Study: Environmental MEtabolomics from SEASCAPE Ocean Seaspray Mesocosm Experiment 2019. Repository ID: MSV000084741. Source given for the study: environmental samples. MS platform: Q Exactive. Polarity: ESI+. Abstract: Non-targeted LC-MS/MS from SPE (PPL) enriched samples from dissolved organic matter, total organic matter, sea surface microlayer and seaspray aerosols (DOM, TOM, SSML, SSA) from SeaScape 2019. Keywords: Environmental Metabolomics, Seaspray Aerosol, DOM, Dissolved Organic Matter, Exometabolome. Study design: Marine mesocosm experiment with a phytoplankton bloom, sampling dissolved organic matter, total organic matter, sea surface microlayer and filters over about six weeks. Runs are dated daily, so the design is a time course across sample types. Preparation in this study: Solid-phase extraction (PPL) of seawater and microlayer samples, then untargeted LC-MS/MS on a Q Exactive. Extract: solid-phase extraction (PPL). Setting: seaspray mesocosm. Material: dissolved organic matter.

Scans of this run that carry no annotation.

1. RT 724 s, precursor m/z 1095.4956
127.0387, Intensität 5
205.0961, Intensität 6
547.3349, Intensität 4
565.3470, Intensität 11
583.3580, Intensität 100
584.3607, Intensität 32

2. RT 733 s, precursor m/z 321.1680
107.0852, Intensität 2
161.0960, Intensität 2
167.0679, Intensität 2
177.0884, Intensität 4
187.1115, Intensität 2
215.1068, Intensität 2
233.1171, Intensität 3
243.1372, Intensität 3
247.1314, Intensität 3
257.1531, Intensität 2
261.1465, Intensität 5
275.1651, Intensität 2
289.1438, Intensität 3
321.1657, Intensität 100

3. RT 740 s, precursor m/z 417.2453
125.0953, Intensität 1
345.1876, Intensität 1
385.1604, Intensität 1
417.2481, Intensität 100

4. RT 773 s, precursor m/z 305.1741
105.0334, Intensität 100
161.0954, Intensität 62
171.1167, Intensität 57
187.1121, Intensität 58
200.0192, Intensität 59
203.1065, Intensität 81
227.1438, Intensität 63
231.1367, Intensität 67
245.1145, Intensität 76
245.1521, Intensität 78
247.1329, Intensität 52
259.1701, Intensität 55
263.1635, Intensität 99
287.1655, Intensität 87

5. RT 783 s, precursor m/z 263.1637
120.0805, Intensität 22
148.0390, Intensität 41
163.0388, Intensität 100
190.0859, Intensität 14
190.1217, Intensität 32
204.1007, Intensität 24
218.1171, Intensität 63
235.9571, Intensität 26
246.1128, Intensität 39

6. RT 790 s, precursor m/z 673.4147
141.1021, Intensität 100
142.1059, Intensität 6
200.0916, Intensität 4
289.2144, Intensität 4
306.2426, Intensität 12
673.4162, Intensität 64

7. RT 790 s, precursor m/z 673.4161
102.0544, Intensität 4
141.1019, Intensität 100
142.1053, Intensität 7
200.0911, Intensität 5
289.2145, Intensität 6
306.2421, Intensität 11
673.4151, Intensität 61

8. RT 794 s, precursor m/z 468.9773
169.0128, Intensität 25
174.0672, Intensität 51
175.0751, Intensität 14
186.0155, Intensität 8
300.9720, Intensität 5
324.0626, Intensität 3
326.9503, Intensität 5
342.0728, Intensität 2
468.9771, Intensität 100

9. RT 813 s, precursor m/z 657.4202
141.1021, Intensität 59
142.1044, Intensität 3
189.1624, Intensität 3
200.0903, Intensität 3
224.0498, Intensität 3
229.1929, Intensität 3
235.1449, Intensität 4
272.2368, Intensität 9
290.2483, Intensität 9
411.2982, Intensität 2
412.3036, Intensität 5
517.3224, Intensität 2
657.4227, Intensität 100

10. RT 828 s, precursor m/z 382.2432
73.0645, Intensität 98
87.0438, Intensität 12
145.0857, Intensität 100

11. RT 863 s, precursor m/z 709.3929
141.1021, Intensität 100
142.1062, Intensität 4
236.0678, Intensität 11
289.2144, Intensität 6
306.2425, Intensität 10
559.4203, Intensität 23
560.4233, Intensität 5
635.3896, Intensität 5
709.3928, Intensität 50

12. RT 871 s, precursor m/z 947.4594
127.0380, Intensität 5
161.0697, Intensität 6
162.0780, Intensität 4
205.0963, Intensität 14
249.0857, Intensität 6
549.3521, Intensität 18
567.3630, Intensität 100

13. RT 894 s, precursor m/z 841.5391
86.0962, Intensität 7
185.1285, Intensität 4
185.1646, Intensität 6
186.1124, Intensität 14
213.1591, Intensität 6
257.1495, Intensität 73
328.1866, Intensität 100
399.2234, Intensität 27

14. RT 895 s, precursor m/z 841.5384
86.0963, Intensität 5
185.1650, Intensität 6
186.1120, Intensität 14
213.1601, Intensität 5
231.1693, Intensität 4
257.1495, Intensität 70
300.1901, Intensität 4
328.1866, Intensität 100
399.2236, Intensität 29

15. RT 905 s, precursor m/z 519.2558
149.0956, Intensität 5
157.0465, Intensität 10
157.0833, Intensität 39
269.0772, Intensität 5
287.0891, Intensität 14
403.1344, Intensität 14
403.1734, Intensität 100
447.2905, Intensität 26
457.0894, Intensität 9
519.2614, Intensität 57

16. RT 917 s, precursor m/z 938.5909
86.0959, Intensität 6
185.1639, Intensität 8
186.1125, Intensität 12
213.1592, Intensität 16
215.1377, Intensität 5
257.1492, Intensität 56
284.1945, Intensität 6
328.1866, Intensität 100
399.2234, Intensität 37

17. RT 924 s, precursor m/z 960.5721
393.2134, Intensität 8
449.2729, Intensität 29
450.2768, Intensität 5
506.2935, Intensität 25
507.2942, Intensität 7
562.3554, Intensität 27
563.3597, Intensität 6
605.3635, Intensität 17
633.3958, Intensität 11
634.3958, Intensität 6
643.3800, Intensität 5
704.4266, Intensität 6
718.4475, Intensität 5
960.5726, Intensität 100

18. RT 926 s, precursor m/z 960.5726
350.2049, Intensität 6
393.2109, Intensität 7
449.2734, Intensität 31
506.2942, Intensität 21
507.2948, Intensität 6
533.3066, Intensität 4
562.3564, Intensität 26
563.3586, Intensität 9
572.3375, Intensität 4
605.3610, Intensität 14
633.3893, Intensität 11
704.4221, Intensität 7
718.4407, Intensität 6
960.5706, Intensität 100

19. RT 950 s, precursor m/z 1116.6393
86.0958, Intensität 5
185.1641, Intensität 8
186.1122, Intensität 11
213.1593, Intensität 14
257.1494, Intensität 67
284.1969, Intensität 5
300.1904, Intensität 6
328.1865, Intensität 100
399.2234, Intensität 50
928.2029, Intensität 4

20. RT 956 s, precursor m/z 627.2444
495.2437, Intensität 18
505.2203, Intensität 5
519.1968, Intensität 7
526.2211, Intensität 13
533.2131, Intensität 7
540.2324, Intensität 7
549.2150, Intensität 13
550.2201, Intensität 100
551.2224, Intensität 7
554.2151, Intensität 78
567.2227, Intensität 18
583.2526, Intensität 5
627.2424, Intensität 38

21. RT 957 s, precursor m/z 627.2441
495.2446, Intensität 18
505.2189, Intensität 6
519.1998, Intensität 6
522.2253, Intensität 6
523.2275, Intensität 7
526.2202, Intensität 20
533.2155, Intensität 9
549.2142, Intensität 14
550.2204, Intensität 100
551.2223, Intensität 12
554.2155, Intensität 71
565.2405, Intensität 6
567.2224, Intensität 23
627.2416, Intensität 32

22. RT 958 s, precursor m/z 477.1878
199.1431, Intensität 8
203.1049, Intensität 4
361.1039, Intensität 100
477.1862, Intensität 96

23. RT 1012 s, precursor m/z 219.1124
130.0650, Intensität 9
131.0730, Intensität 13
143.0604, Intensität 12
144.0681, Intensität 18
157.0885, Intensität 16
158.0964, Intensität 63
171.1042, Intensität 55
172.1120, Intensität 43
173.1198, Intensität 15
173.1326, Intensität 12
187.0866, Intensität 62
202.1099, Intensität 26
204.0900, Intensität 14
219.1141, Intensität 100

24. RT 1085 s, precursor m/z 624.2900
156.1018, Intensität 22
434.2632, Intensität 11
452.2737, Intensität 9
490.2895, Intensität 9
508.3013, Intensität 33
525.3166, Intensität 9
526.3113, Intensität 100

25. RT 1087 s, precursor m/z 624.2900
110.0962, Intensität 4
156.1014, Intensität 18
434.2648, Intensität 10
452.2723, Intensität 10
490.2899, Intensität 10
508.3007, Intensität 36
526.3111, Intensität 100
624.2831, Intensität 5

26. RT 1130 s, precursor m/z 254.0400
131.0731, Intensität 4
158.0966, Intensität 25
173.1201, Intensität 100
174.1234, Intensität 6
254.0365, Intensität 68

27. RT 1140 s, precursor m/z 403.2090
95.0856, Intensität 57
119.0854, Intensität 62
121.1012, Intensität 59
131.0857, Intensität 60
135.0805, Intensität 100
139.1108, Intensität 66
149.1325, Intensität 62
171.7921, Intensität 61
183.1174, Intensität 60
195.1151, Intensität 55
196.9316, Intensität 56
250.2520, Intensität 55
265.1578, Intensität 66
275.7800, Intensität 57

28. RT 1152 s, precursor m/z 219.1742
203.1430, Intensität 11
219.1742, Intensität 100

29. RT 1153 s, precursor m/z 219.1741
203.1431, Intensität 11
219.1743, Intensität 100

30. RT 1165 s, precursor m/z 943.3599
117.1072, Intensität 4
243.8848, Intensität 4
573.0679, Intensität 4
761.7700, Intensität 4
775.4268, Intensität 5
810.3008, Intensität 10
811.3149, Intensität 35
812.3220, Intensität 16
821.3658, Intensität 4
851.3116, Intensität 20
852.3045, Intensität 6
883.3289, Intensität 11
884.3323, Intensität 6
943.3597, Intensität 100

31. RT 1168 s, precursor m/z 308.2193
252.1087, Intensität 4
308.2197, Intensität 100

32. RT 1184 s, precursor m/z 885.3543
366.4114, Intensität 2
406.0206, Intensität 3
468.2258, Intensität 2
739.2911, Intensität 4
740.2822, Intensität 2
752.2958, Intensität 5
753.3090, Intensität 20
754.3131, Intensität 10
793.3045, Intensität 9
794.3006, Intensität 3
811.3124, Intensität 7
812.3141, Intensität 7
825.3303, Intensität 7
885.3531, Intensität 100

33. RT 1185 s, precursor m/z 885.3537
103.8595, Intensität 5
152.8433, Intensität 8
176.0429, Intensität 5
240.8786, Intensität 7
439.0276, Intensität 5
490.7158, Intensität 6
703.9581, Intensität 5
752.3003, Intensität 11
753.3173, Intensität 26
754.3126, Intensität 12
793.3084, Intensität 12
811.3137, Intensität 9
825.3257, Intensität 8
885.3528, Intensität 100

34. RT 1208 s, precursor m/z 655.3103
481.2245, Intensität 53
495.2393, Intensität 57
496.2465, Intensität 40
519.2352, Intensität 21
522.2183, Intensität 18
523.2769, Intensität 43
533.2559, Intensität 44
551.2656, Intensität 49
553.2445, Intensität 24
563.2261, Intensität 21
567.2576, Intensität 22
568.2664, Intensität 100
582.2853, Intensität 19
595.2547, Intensität 42

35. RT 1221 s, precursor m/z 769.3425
71.0501, Intensität 2
260.9465, Intensität 2
333.1664, Intensität 2
360.0704, Intensität 2
512.3771, Intensität 2
609.2654, Intensität 4
610.2784, Intensität 2
623.2822, Intensität 4
637.3029, Intensität 8
653.1552, Intensität 2
695.3050, Intensität 5
696.3102, Intensität 14
697.3147, Intensität 4
769.3427, Intensität 100

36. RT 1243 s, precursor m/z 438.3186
65.0227, Intensität 1
127.1197, Intensität 1
131.1189, Intensität 1
156.0772, Intensität 1
190.9301, Intensität 1
245.1062, Intensität 1
276.1910, Intensität 3
400.0746, Intensität 1
419.4792, Intensität 1
422.3741, Intensität 1
432.0028, Intensität 5
433.0007, Intensität 2
435.3273, Intensität 1
438.3186, Intensität 100

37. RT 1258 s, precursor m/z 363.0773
227.1073, Intensität 3
236.1554, Intensität 1
250.1089, Intensität 2
257.1163, Intensität 3
259.1158, Intensität 1
264.1257, Intensität 3
266.1235, Intensität 3
273.1302, Intensität 2
282.1351, Intensität 2
283.1440, Intensität 2
287.1279, Intensität 2
345.0671, Intensität 1
348.0540, Intensität 3
363.0772, Intensität 100

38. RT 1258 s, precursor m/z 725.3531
117.8904, Intensität 3
159.0788, Intensität 3
185.1325, Intensität 4
226.8414, Intensität 3
236.1502, Intensität 3
503.9305, Intensität 3
626.2371, Intensität 3
637.2961, Intensität 5
638.3092, Intensität 4
652.3232, Intensität 7
682.7114, Intensität 4
697.3242, Intensität 26
698.3246, Intensität 6
725.3518, Intensität 100

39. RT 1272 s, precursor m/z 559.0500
91.0535, Intensität 9
118.0772, Intensität 7
165.0690, Intensität 11
179.0840, Intensität 9
193.1000, Intensität 13
194.1088, Intensität 46
198.9937, Intensität 100
219.1159, Intensität 7
222.1027, Intensität 8
275.0248, Intensität 44
283.1325, Intensität 16
339.1381, Intensität 16
395.1992, Intensität 10
421.0585, Intensität 8

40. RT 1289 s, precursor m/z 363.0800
81.9288, Intensität 1
149.0956, Intensität 1
207.1165, Intensität 1
212.0004, Intensität 1
221.1332, Intensität 1
236.1558, Intensität 1
249.1286, Intensität 1
264.1496, Intensität 1
316.6859, Intensität 1
334.1557, Intensität 1
345.0671, Intensität 1
348.0530, Intensität 4
359.9995, Intensität 1
363.0769, Intensität 100

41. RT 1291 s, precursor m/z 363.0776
99.0023, Intensität 1
116.8902, Intensität 1
149.0971, Intensität 1
207.1160, Intensität 1
221.1316, Intensität 1
225.1241, Intensität 1
249.1250, Intensität 1
317.0708, Intensität 1
319.9494, Intensität 1
345.0656, Intensität 1
348.0531, Intensität 3
359.9981, Intensität 1
360.8157, Intensität 1
363.0771, Intensität 100

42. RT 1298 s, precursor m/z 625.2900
461.2254, Intensität 4
487.2403, Intensität 5
505.2465, Intensität 4
506.2206, Intensität 5
537.2717, Intensität 5
545.2538, Intensität 8
546.2600, Intensität 13
547.2602, Intensität 100
566.2763, Intensität 4
575.2554, Intensität 28
607.2791, Intensität 9

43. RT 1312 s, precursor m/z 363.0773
221.1315, Intensität 2
228.9502, Intensität 1
236.1550, Intensität 1
242.2060, Intensität 1
303.0851, Intensität 1
317.1005, Intensität 1
345.0641, Intensität 1
348.0542, Intensität 3
359.9974, Intensität 1
363.0773, Intensität 100

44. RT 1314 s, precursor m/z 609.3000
461.2285, Intensität 7
462.2325, Intensität 10
463.2397, Intensität 8
547.2697, Intensität 5
548.2737, Intensität 13
549.2755, Intensität 100
609.2961, Intensität 72

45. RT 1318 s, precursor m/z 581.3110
60.0502, Intensität 3
100.0102, Intensität 4
117.8592, Intensität 3
126.9727, Intensität 4
237.8855, Intensität 4
275.8854, Intensität 4
292.1795, Intensität 4
328.2596, Intensität 4
371.0461, Intensität 26
467.2815, Intensität 6
523.2683, Intensität 27
549.2856, Intensität 27
553.3111, Intensität 11
581.3113, Intensität 100

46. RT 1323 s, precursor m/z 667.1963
283.2625, Intensität 9
311.2921, Intensität 8
492.0939, Intensität 7
493.1060, Intensität 5
494.1513, Intensität 100
506.1135, Intensität 6
520.1277, Intensität 16
521.1347, Intensität 83
522.1407, Intensität 12
580.1840, Intensität 8
593.1555, Intensität 6
608.1829, Intensität 53

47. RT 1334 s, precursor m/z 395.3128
126.9939, Intensität 3
224.1206, Intensität 2
227.2652, Intensität 2
259.9904, Intensität 2
308.1178, Intensität 2
383.9976, Intensität 7
384.9974, Intensität 3
395.3131, Intensität 100

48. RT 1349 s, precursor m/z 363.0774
66.0459, Intensität 1
81.9941, Intensität 2
116.9604, Intensität 1
120.1304, Intensität 2
120.8476, Intensität 1
138.1495, Intensität 1
168.8042, Intensität 2
172.9121, Intensität 1
197.8322, Intensität 1
215.9874, Intensität 1
306.0164, Intensität 1
321.0920, Intensität 1
348.0519, Intensität 3
363.0771, Intensität 100

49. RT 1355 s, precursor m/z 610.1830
91.0571, Intensität 100
114.0729, Intensität 18
149.0447, Intensität 18
167.0553, Intensität 52
221.0845, Intensität 23
239.0947, Intensität 77
268.9789, Intensität 33
285.0093, Intensität 90
299.0614, Intensität 89
303.0200, Intensität 40
344.9745, Intensität 24
355.0691, Intensität 61
418.9951, Intensität 33
495.1564, Intensität 25

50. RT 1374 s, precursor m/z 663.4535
327.0780, Intensität 4
383.1405, Intensität 26
439.2030, Intensität 74
495.2655, Intensität 100
551.3273, Intensität 6

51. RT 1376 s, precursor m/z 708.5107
383.1430, Intensität 5
439.2033, Intensität 36
495.2656, Intensität 100
551.3275, Intensität 22

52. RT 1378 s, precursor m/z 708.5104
227.1991, Intensität 4
383.1401, Intensität 8
439.2027, Intensität 37
495.2652, Intensität 100
551.3268, Intensität 22

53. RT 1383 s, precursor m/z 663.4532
327.0780, Intensität 4
383.1405, Intensität 25
439.2029, Intensität 76
495.2656, Intensität 100
551.3276, Intensität 6

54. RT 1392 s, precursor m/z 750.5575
71.0849, Intensität 7
85.1004, Intensität 10
129.8452, Intensität 6
202.1160, Intensität 6
257.1708, Intensität 6
327.0782, Intensität 87
372.6693, Intensität 6
400.2092, Intensität 6
441.1022, Intensität 6
446.1106, Intensität 9
453.2186, Intensität 100
454.2230, Intensität 7
567.6158, Intensität 6
579.3580, Intensität 39

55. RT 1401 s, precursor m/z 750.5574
71.0849, Intensität 9
76.0730, Intensität 4
85.1003, Intensität 10
99.1039, Intensität 4
148.9321, Intensität 5
156.0977, Intensität 4
158.0342, Intensität 4
158.0486, Intensität 5
202.0588, Intensität 5
327.0777, Intensität 95
376.3884, Intensität 4
453.2182, Intensität 100
524.6865, Intensität 5
579.3601, Intensität 42

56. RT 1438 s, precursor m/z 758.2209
91.0571, Intensität 33
149.0446, Intensität 22
167.0553, Intensität 48
221.0833, Intensität 10
225.0427, Intensität 23
227.0209, Intensität 6
239.0946, Intensität 28
281.0501, Intensität 10
285.0076, Intensität 7
299.0615, Intensität 100
344.9760, Intensität 26
355.0685, Intensität 7
359.0280, Intensität 53
415.0344, Intensität 8

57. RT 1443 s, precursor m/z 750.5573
70.9913, Intensität 4
71.0848, Intensität 14
82.0351, Intensität 4
85.1004, Intensität 12
131.0737, Intensität 4
225.8473, Intensität 4
327.0772, Intensität 100
453.2184, Intensität 94
529.3371, Intensität 5
579.3610, Intensität 41
668.1910, Intensität 4
680.5482, Intensität 4
705.4952, Intensität 8
714.5720, Intensität 5

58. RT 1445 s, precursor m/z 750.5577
71.0850, Intensität 11
75.8797, Intensität 5
85.1003, Intensität 14
327.0777, Intensität 96
404.2629, Intensität 5
426.2690, Intensität 4
453.2186, Intensität 100
570.0446, Intensität 5
579.3582, Intensität 37
589.3243, Intensität 5
608.7538, Intensität 5
654.6528, Intensität 5
705.4985, Intensität 8
710.2173, Intensität 5

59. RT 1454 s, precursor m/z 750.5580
71.0851, Intensität 13
164.2025, Intensität 6
232.2837, Intensität 6
240.1059, Intensität 7
327.0777, Intensität 100
453.2191, Intensität 96
467.7388, Intensität 6
488.1819, Intensität 7
510.4287, Intensität 7
549.3120, Intensität 6
579.3554, Intensität 44
603.6829, Intensität 7
656.1857, Intensität 6
716.6380, Intensität 6

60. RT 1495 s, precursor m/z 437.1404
116.9709, Intensität 20
191.0362, Intensität 63
203.0351, Intensität 20
205.0520, Intensität 52
207.0310, Intensität 44
232.0752, Intensität 40
233.0835, Intensität 100
246.0911, Intensität 97
247.0995, Intensität 38
273.1154, Intensität 24
311.1511, Intensität 27
334.1671, Intensität 82
414.1223, Intensität 34
432.1351, Intensität 77
